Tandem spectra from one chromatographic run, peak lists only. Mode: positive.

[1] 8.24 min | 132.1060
strong: [86.0990; 88.0068]
weak: [69.0720; 72.0829; 79.0012; 89.0046; 97.0125; 98.0102; 115.9675; 116.9752; 117.9630; 132.1053]

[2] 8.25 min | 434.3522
strong: [136.0560; 137.0638; 138.0717; 177.0962; 398.3291; 416.3403]
weak: [69.0719; 81.0722; 95.0884; 107.0887; 108.0601; 109.0680; 109.1044; 121.0685; 123.0479; 149.0645; 149.1008; 150.0721; 163.0801; 175.0810; 191.1113; 434.3516]

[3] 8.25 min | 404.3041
strong: [150.0721; 151.0799; 191.1124; 404.3036]
weak: [67.0562; 81.0723; 95.0884; 105.0730; 107.0523; 121.0687; 122.0764; 123.0842; 135.0843; 152.0874; 164.0880; 165.0959; 173.1017; 177.0966; 187.1170; 189.0964; 358.2962; 386.2931]

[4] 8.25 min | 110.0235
strong: [78.0011; 87.0066]
weak: [55.9213; 85.0005; 90.9502; 96.0122]

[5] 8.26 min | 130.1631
strong: [87.0066; 88.1147; 130.1629]
weak: [57.0718; 70.0675; 74.0257; 74.0986; 76.0017; 78.0010; 84.0832; 85.0544; 86.0089; 86.0989; 96.0123; 113.9670]

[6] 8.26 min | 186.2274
strong: [130.1630; 186.2272]
weak: [57.0718; 59.9424; 61.0546; 74.0984; 100.9699; 115.9574; 116.9553; 116.9755; 117.9839; 118.9712; 118.9796; 119.9787; 121.1510; 134.9667; 150.9608]

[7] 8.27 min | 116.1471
strong: [74.0986; 116.1469]
weak: [60.0463; 70.0672; 71.0878; 72.0829; 81.0723; 98.0993; 100.1149]

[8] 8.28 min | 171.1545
strong: [55.0562; 72.0466; 83.0880; 89.0736; 171.1543]
weak: [86.0295; 100.1150]

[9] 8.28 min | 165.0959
strong: [137.1000; 165.0958]
weak: [67.0563; 95.0883; 109.1044; 119.0887; 122.0763; 146.9573]

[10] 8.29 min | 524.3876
strong: [60.0827; 86.0990; 104.1101; 125.0035; 184.0788; 524.3866]
weak: [57.0718; 69.0721; 71.0751; 71.0877; 81.0723; 95.0882; 98.9870; 109.1043; 121.0683; 127.0791; 139.0795; 165.0960; 341.3142; 443.3634; 461.3765; 506.3754]

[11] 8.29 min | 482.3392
strong: [57.0718; 62.0621; 71.0877; 341.3148]
weak: [67.0562; 81.0724; 85.1038; 95.0887; 98.9873; 109.1042; 155.0146; 310.3189; 341.3528; 421.2853; 458.3167; 464.3272; 469.5431]

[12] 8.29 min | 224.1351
strong: [56.9442; 72.9393; 79.0565; 93.0727; 97.9717; 113.9671; 121.0686; 131.9783; 141.9629; 159.9739; 165.0595; 224.1346]
weak: [58.0670; 60.0827; 90.9504; 91.0569; 119.0526; 155.9796; 156.9868; 177.9621; 182.9907; 200.9783]

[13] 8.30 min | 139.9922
strong: [55.0310; 57.9368; 58.0671; 69.0721; 70.0672; 83.0628; 116.9754]
weak: [70.8820; 72.0828; 80.0048; 81.9092; 98.0865; 107.8995; 123.0959]

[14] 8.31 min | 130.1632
strong: [87.0066; 88.1147; 130.1629]
weak: [57.0718; 70.0673; 72.9393; 74.0258; 74.0987; 78.0009; 84.0833; 85.0424; 86.0089; 86.0989; 96.0121; 113.9672]

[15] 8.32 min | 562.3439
strong: [86.0990; 104.1101; 503.2680; 562.3453]
weak: [60.0827; 71.0752; 338.2122; 342.8700; 487.2484]

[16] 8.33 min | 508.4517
strong: [165.0960; 167.0752; 445.3431]
weak: [55.0562; 61.9707; 62.0638; 69.0721; 81.0722; 95.0884; 109.1045; 110.9180; 113.9083; 123.1210; 137.1003; 149.1005; 151.0797; 177.9756; 193.0911; 203.1112; 427.3757; 457.1488]

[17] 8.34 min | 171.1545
strong: [55.0561; 72.0466; 83.0880; 89.0736; 171.1543]
weak: [73.8916; 100.1148; 105.0168]

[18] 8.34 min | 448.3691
strong: [150.0721; 151.0799; 191.1122; 430.3564; 448.3679]
weak: [67.0563; 69.0720; 81.0722; 93.0728; 95.0882; 107.0523; 109.1045; 122.0763; 123.0841; 135.0847; 149.1004; 150.1039; 152.0872; 164.0879; 189.0965; 203.1122; 412.3444]

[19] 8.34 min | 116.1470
strong: [74.0986; 116.1469]
weak: [57.0718; 60.0464; 70.0672; 71.0879; 72.0829; 81.0722; 98.0744; 98.0994; 100.1150]

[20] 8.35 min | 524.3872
strong: [60.0828; 86.0990; 104.1101; 125.0036; 184.0789; 524.3867]
weak: [57.0719; 71.0752; 98.9871; 506.3740]

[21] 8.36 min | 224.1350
strong: [56.9442; 72.9394; 79.0565; 93.0727; 97.9718; 113.9671; 121.0683; 131.9782; 141.9629; 155.9794; 159.9738; 165.0598; 200.9787; 224.1347]
weak: [58.0671; 60.0827; 91.0570; 95.0520; 119.0523; 156.9873; 177.9618; 182.9904]

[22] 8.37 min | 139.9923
strong: [58.0671; 70.0673; 83.0629; 116.9755]
weak: [55.0309; 56.0596; 57.9367; 69.0720; 72.0828; 123.0955]

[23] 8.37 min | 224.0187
strong: [56.9441; 72.9393; 79.0565; 91.0569; 93.0726; 97.9717; 113.9671; 121.0683; 131.9783; 141.9629; 155.9794; 159.9739; 165.0596]
weak: [58.0670; 60.0826; 73.0668; 90.9501; 114.9517; 137.9686; 156.9873; 177.9615; 200.9787]

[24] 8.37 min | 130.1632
strong: [87.0067; 88.1147; 130.1630]
weak: [57.0718; 70.0673; 72.0826; 74.0257; 74.0986; 78.0011; 84.0834; 86.0088; 86.0992; 93.0072; 113.9670; 126.1087]

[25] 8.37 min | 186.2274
strong: [130.1629; 186.2272]
weak: [57.0717; 59.9425; 74.0985; 100.9702; 115.9584; 115.9693; 116.9554; 116.9747; 118.9710; 119.9786]

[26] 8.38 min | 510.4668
strong: [149.1004; 151.0801; 373.3196]
weak: [54.0296; 69.0719; 77.8975; 78.9589; 81.0724; 166.0113; 253.7636; 279.3484; 411.3733]

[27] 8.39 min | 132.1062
strong: [86.0990; 88.0069]
weak: [69.0720; 72.0830; 89.0047; 97.0125; 98.0101; 115.9675; 132.1062]

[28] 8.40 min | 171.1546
strong: [55.0561; 72.0465; 83.0879; 89.0735; 171.1543]
weak: [110.9180]

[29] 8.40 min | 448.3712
strong: [150.0723; 151.0799; 191.1124; 448.3671]
weak: [57.0718; 71.0876; 89.0624; 95.0881; 107.0517; 110.0494; 122.0760; 123.0841; 149.1000; 152.0874; 165.0958; 177.0964; 177.1181; 189.0968; 412.3463; 430.3572]

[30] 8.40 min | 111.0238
strong: [70.0672; 88.0069; 93.0476; 97.0125]
weak: [63.9279; 63.9318; 67.0393; 69.0469; 83.0628; 87.0065]

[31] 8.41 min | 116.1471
strong: [74.0986; 116.1469]
weak: [57.0719; 70.0673; 72.0828; 81.0723; 98.0994; 100.1149]

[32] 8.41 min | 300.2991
strong: [62.0621; 300.2984]
weak: [57.0719; 67.0562; 71.0875; 85.1040; 95.0883; 268.8680; 282.2867; 283.2718]

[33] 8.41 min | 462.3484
strong: [73.0489; 150.0720; 151.0799; 191.1128; 223.0701; 225.0498; 299.0707; 416.3395; 462.3469]
weak: [81.0723; 91.0599; 95.0880; 122.0768; 123.0841; 149.1006; 165.0959; 167.0607; 201.9559; 227.0273; 285.0164; 355.0797; 426.3583]

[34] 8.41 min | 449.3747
strong: [151.0799; 191.1125; 431.3605; 449.3716]
weak: [67.0561; 89.0623; 95.0884; 122.0759; 123.0841; 150.0722; 152.0831; 192.1155; 205.1284; 413.3509; 430.3535; 447.8276]

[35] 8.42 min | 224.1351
strong: [56.9442; 58.0671; 72.9393; 79.0566; 93.0726; 97.9716; 113.9671; 121.0683; 131.9783; 141.9628; 155.9796; 159.9739; 165.0593; 224.1347]
weak: [60.0826; 90.9502; 91.0569; 137.9682; 156.9871; 177.9619; 182.9906; 200.9780]

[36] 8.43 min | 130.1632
strong: [87.0066; 88.1147; 130.1629]
weak: [57.0718; 70.0675; 74.0258; 74.0987; 78.0010; 84.0831; 86.0088; 86.0988; 96.0122; 113.9671]

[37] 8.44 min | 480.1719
strong: [73.0489; 91.0602; 167.0605; 223.0701; 225.0493; 297.0917; 299.0705]
weak: [149.0494; 165.0959; 179.0758; 207.0391; 209.0178; 223.0478; 227.0288; 267.0060; 268.9856; 281.0587; 283.0387; 285.0182; 355.0800; 371.1138]

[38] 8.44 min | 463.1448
strong: [73.0490; 91.0601; 167.0603; 223.0701; 225.0493; 283.0395; 299.0703; 355.0808]
weak: [81.0725; 109.1041; 165.0953; 167.0747; 207.0377; 209.0179; 227.0292; 267.0074; 268.9856; 281.0584; 285.0181; 297.0910; 299.1037; 445.3438]

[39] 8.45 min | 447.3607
strong: [151.0798; 167.0750; 177.0964; 191.1121; 430.3559]
weak: [55.0561; 57.0717; 67.0563; 69.0720; 81.0724; 93.0726; 95.0885; 109.1045; 123.0840; 123.1203; 135.0845; 149.1003; 150.0720; 165.0958; 205.1285; 412.3445; 429.3487]

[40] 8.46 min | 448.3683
strong: [150.0721; 151.0799; 191.1123; 412.3451; 430.3565]
weak: [67.0562; 81.0723; 95.0884; 107.0522; 122.0763; 123.0841; 135.0845; 152.0878; 164.0880; 177.0967; 189.0965; 448.3678]

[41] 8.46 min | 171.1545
strong: [55.0561; 72.0465; 83.0880; 89.0735; 171.1542]
weak: [80.9011; 100.1149; 131.0417; 133.1671; 143.1295; 163.8182; 167.0878]

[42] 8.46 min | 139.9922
strong: [58.0671; 69.0720; 70.0672; 83.0628; 116.9757]
weak: [55.0311; 57.9367; 72.0829; 74.0984; 74.9946; 123.0949]

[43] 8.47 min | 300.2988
strong: [62.0621; 300.2984]
weak: [57.0718; 67.0563; 69.0720; 71.0876; 81.0722; 85.1036; 95.0884; 282.2876; 283.2714]

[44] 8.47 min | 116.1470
strong: [74.0986; 116.1469]
weak: [57.0718; 60.0465; 70.0672; 72.0830; 81.0722; 98.0993; 100.1153]

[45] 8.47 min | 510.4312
strong: [151.0799; 177.0961; 191.1126; 205.1279; 429.3491]
weak: [67.0567; 81.0725; 83.0877; 95.0883; 119.0890; 121.1050; 123.1203; 135.0850; 149.0997; 153.8296; 167.0754; 187.1162; 219.1471; 337.9292; 368.7775; 411.3353; 459.7083]

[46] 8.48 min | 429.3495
strong: [95.0884; 151.0798; 165.0959; 177.0964; 191.1128; 205.1281]
weak: [55.0561; 57.0718; 67.0563; 69.0718; 81.0722; 83.0878; 109.1044; 110.9934; 119.0886; 123.0840; 135.0842; 137.1004; 149.1005; 175.1166; 429.3480]

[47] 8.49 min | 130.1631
strong: [87.0066; 88.1147; 130.1629]
weak: [57.0718; 70.0675; 74.0258; 74.0986; 78.0009; 84.0834; 86.0088; 86.0989; 113.9668]

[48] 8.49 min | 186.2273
strong: [130.1629; 186.2271]
weak: [57.0718; 59.0538; 59.9426; 74.0985; 93.9466; 100.9697; 116.9755; 118.9710; 119.9785; 134.9666]

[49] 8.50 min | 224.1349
strong: [56.9441; 72.9393; 93.0727; 97.9717; 113.9671; 121.0683; 131.9781; 141.9629; 159.9738; 165.0596; 224.1348]
weak: [58.0671; 60.0827; 79.0567; 90.9504; 91.0569; 119.0525; 137.9679; 155.9791; 156.9869; 177.9620; 200.9784]

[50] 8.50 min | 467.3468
strong: [151.0799; 152.0831]
weak: [55.0560; 69.0718; 84.0833; 95.0884; 98.9872; 123.0837; 155.0150; 191.1119; 294.3220; 295.3289; 312.3348; 313.3391; 431.3682; 432.3691; 448.3321; 449.3351; 467.3446]

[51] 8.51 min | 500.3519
strong: [455.3649]
weak: [55.0560; 57.0719; 81.0722; 93.0724; 94.1199; 95.0888; 105.0729; 107.0886; 109.1044; 121.0685; 173.7864; 197.0871; 315.9789; 447.4709]

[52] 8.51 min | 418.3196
strong: [164.0879; 165.0959; 418.3194]
weak: [67.0562; 69.0719; 81.0722; 95.0883; 109.1045; 119.0891; 121.0685; 136.0926; 137.1004; 149.1009; 166.1001; 177.0959; 187.1166; 205.1283; 372.3140; 400.3073]

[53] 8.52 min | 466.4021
strong: [84.0834; 151.0798; 294.3241; 312.3357; 448.3332]
weak: [55.0561; 56.0514; 57.0718; 62.0621; 67.0562; 69.0720; 71.0878; 73.0102; 81.0724; 83.0879; 95.0885; 98.0993; 98.9874; 155.0148; 273.8771; 315.2951; 431.3650]

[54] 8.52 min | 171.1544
strong: [55.0561; 72.0466; 83.0879; 89.0735; 171.1543]
weak: [59.9355; 66.9640; 100.1153]

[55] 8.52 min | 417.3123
strong: [95.0882; 149.1006; 165.0961; 177.0959; 399.3003; 417.3124]
weak: [55.0559; 69.0719; 78.0996; 79.0565; 81.0721; 93.0727; 104.9128; 109.1045; 123.9029; 137.0995; 153.0584; 175.1167; 189.1335; 218.0155; 381.2895; 403.6705]

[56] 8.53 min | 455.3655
strong: [455.3649]
weak: [55.0561; 69.0719; 81.0722; 83.0881; 91.0576; 93.0727; 95.0882; 105.0732; 107.0886; 109.1045; 119.0885; 121.0685; 121.1051; 133.1048; 149.0640; 175.0807; 175.1167; 175.1528; 197.0867; 289.1870; 315.2415]

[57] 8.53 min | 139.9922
strong: [55.0309; 58.0671; 70.0672; 83.0628; 116.9751]
weak: [57.9368; 69.0719; 72.0830; 72.9853; 96.0834; 97.0792; 98.0868; 124.1398]

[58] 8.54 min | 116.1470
strong: [74.0986; 98.0993; 116.1468]
weak: [53.0040; 57.0718; 60.0463; 70.0672; 72.0829; 81.0724; 100.1150]

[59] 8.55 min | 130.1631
strong: [87.0066; 88.1147; 130.1629]
weak: [57.0718; 74.0257; 74.0986; 78.0011; 84.0833; 86.0988; 96.0122; 113.9671]

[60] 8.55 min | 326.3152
strong: [62.0620; 326.3141]
weak: [55.0561; 67.0562; 69.0719; 81.0724; 83.0877; 95.0881; 97.1042; 120.9821; 121.1047; 184.8213; 270.8934]

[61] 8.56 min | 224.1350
strong: [56.9442; 72.9393; 79.0566; 93.0726; 97.9716; 113.9672; 121.0685; 131.9782; 141.9629; 159.9738; 165.0594; 224.1346]
weak: [58.0670; 60.0828; 73.0669; 91.0569; 102.9512; 114.9516; 119.0525; 155.9794; 177.9617; 200.9784]

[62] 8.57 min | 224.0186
strong: [56.9441; 72.9392; 79.0566; 91.0568; 93.0727; 97.9716; 113.9671; 121.0685; 131.9784; 141.9629; 159.9739; 165.0594; 200.9781]
weak: [58.0671; 60.0828; 96.9403; 114.9519; 119.0525; 137.9682; 155.9796; 156.9873; 177.9621]

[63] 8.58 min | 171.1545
strong: [55.0561; 72.0466; 83.0880; 89.0736; 171.1543]
weak: [73.0539; 100.1149; 134.0080; 139.1805]

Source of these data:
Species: Mus musculus
Mass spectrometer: Q Exactive
Title: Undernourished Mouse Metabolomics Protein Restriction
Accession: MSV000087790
